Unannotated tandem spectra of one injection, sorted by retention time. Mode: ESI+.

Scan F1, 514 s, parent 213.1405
149.9403 <100> 213.1412 <38> 131.9296 <32> 88.0756 <20> 145.0427 <10> 129.0478 <8> 167.9504 <8> 172.9560 <7>
195.1329 <5>

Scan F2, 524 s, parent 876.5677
184.0731 <100> 86.0964 <33> 146.9815 <30> 808.5870 <5> 749.5104 <4>

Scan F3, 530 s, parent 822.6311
184.0733 <100> 86.0964 <22> 146.9819 <11> 125.0000 <6>

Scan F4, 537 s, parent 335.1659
335.1667 <100> 333.1518 <30> 90.9767 <15> 80.9480 <11> 96.0164 <9> 234.1137 <9> 314.2672 <8> 79.1089 <7>
71.0858 <7> 123.1312 <7> 111.8649 <7>

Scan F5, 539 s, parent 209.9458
117.9593 <100> 84.9598 <75> 64.0161 <42> 150.1026 <34> 150.0653 <34> 151.0386 <34> 192.1010 <32> 102.9708 <22>
80.9478 <19> 135.9704 <19> 102.9914 <19> 62.9369 <18> 114.0573 <18> 158.9845 <17> 92.0984 <16>

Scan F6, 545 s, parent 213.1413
149.9403 <100> 213.1414 <48> 131.9297 <28> 145.0428 <15> 88.0758 <14> 129.0480 <11> 167.9507 <10> 172.9560 <9>
195.1314 <9> 90.9031 <9>

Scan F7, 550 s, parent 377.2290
57.0704 <100> 156.1384 <71> 100.0757 <12>

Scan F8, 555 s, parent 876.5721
184.0733 <100> 146.9818 <37> 86.0965 <28> 625.5183 <6> 808.5805 <6> 124.9997 <6> 749.5073 <5>

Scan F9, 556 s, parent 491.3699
491.3709 <100> 363.1724 <15> 90.9767 <3> 348.4054 <3> 57.0705 <3> 210.1848 <3> 52.0728 <2>

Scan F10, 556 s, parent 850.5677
184.0734 <100> 86.0966 <22> 146.9820 <12> 162.9557 <8>

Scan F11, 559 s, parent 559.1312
559.1315 <100> 91.0574 <18> 93.0541 <6> 301.0605 <6> 227.0389 <6> 225.0628 <6> 357.0678 <6> 359.0649 <5>
92.0570 <5> 397.7561 <4> 135.8214 <4> 113.9503 <4> 96.0051 <4> 54.0582 <4>

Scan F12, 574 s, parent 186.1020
119.9753 <100> 118.9674 <60> 116.9516 <34> 134.9622 <33> 117.9595 <27> 163.9652 <25> 123.9644 <22> 88.0216 <14>
135.9697 <13> 186.1024 <12> 141.9834 <12> 121.9663 <7>

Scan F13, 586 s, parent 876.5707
184.0734 <100> 86.0964 <19> 146.9819 <17>

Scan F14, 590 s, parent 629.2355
331.1024 <100> 343.1029 <30> 91.0575 <24> 355.0713 <21> 285.0095 <13> 223.0637 <12> 299.0618 <10> 332.1056 <9>
359.0305 <9> 356.0714 <5> 167.0557 <4>

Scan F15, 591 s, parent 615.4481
615.4471 <100> 89.0598 <12> 133.0858 <6> 340.1159 <6> 506.0809 <5> 444.2238 <5> 345.0479 <5> 194.8570 <5>
255.8320 <5> 166.9907 <5>

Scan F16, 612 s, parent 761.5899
184.0733 <100> 185.0768 <13> 86.0965 <12> 124.9998 <6>

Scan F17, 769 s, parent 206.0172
123.9643 <100> 183.0013 <70> 146.9802 <25> 113.9636 <22> 164.9907 <20> 141.9748 <13> 131.9741 <13> 105.9535 <8>
121.9660 <7> 64.9275 <6>

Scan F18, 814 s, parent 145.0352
84.9598 <100> 122.0192 <61> 121.9661 <50> 102.9702 <31> 120.9808 <18> 62.9294 <9> 97.0076 <5> 103.9555 <4>

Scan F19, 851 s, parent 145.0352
84.9598 <100> 122.0192 <78> 121.9661 <52> 102.9702 <27> 120.9808 <19> 62.9294 <7> 97.0076 <7> 103.9557 <5>

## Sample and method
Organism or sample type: Homo sapiens
Instrument: Q Exactive
This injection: method: Kinetex 1.7 um C18; material: serum (NIST SRM 1950); dose: dilution factor 5; extract: 80% ethanol
Project: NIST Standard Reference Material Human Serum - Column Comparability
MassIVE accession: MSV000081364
